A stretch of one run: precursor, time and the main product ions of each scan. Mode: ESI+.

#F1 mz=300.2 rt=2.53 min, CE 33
# S (over 30%)
283.2

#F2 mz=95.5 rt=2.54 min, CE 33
# S (over 30%)
95.0 / 95.9

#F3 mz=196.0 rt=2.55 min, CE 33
# S (over 30%)
163.8
# M (5 to 30%)
162.8 / 181.8
# W (up to 5%)
179.1

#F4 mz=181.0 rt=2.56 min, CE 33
# S (over 30%)
122.0 / 132.9 / 133.9 / 136.0 / 163.0 / 163.9
# M (5 to 30%)
135.1 / 149.0 / 153.1 / 162.0
# W (up to 5%)
138.2

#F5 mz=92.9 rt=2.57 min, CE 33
# S (over 30%)
92.8
# W (up to 5%)
60.8 / 64.9 / 74.0

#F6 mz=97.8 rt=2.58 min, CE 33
# S (over 30%)
97.9
# W (up to 5%)
68.9

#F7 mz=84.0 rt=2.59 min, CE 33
# S (over 30%)
83.9
# M (5 to 30%)
83.1

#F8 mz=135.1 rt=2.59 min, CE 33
# S (over 30%)
88.9 / 134.9

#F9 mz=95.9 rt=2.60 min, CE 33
# S (over 30%)
94.9 / 95.8

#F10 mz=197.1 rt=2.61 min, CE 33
# S (over 30%)
178.9
# M (5 to 30%)
151.1

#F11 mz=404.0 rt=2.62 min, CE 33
# S (over 30%)
225.0
# M (5 to 30%)
207.2
# W (up to 5%)
180.1 / 386.6

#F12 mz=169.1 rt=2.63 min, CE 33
# S (over 30%)
151.0
# W (up to 5%)
152.0

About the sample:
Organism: Nicotiana tabacum
Method: LC-MS positive ion mode, Thermo LTQ
Strain: White Burley
Material: leaf
Title: M-CMV infected Nicotiana tabacum
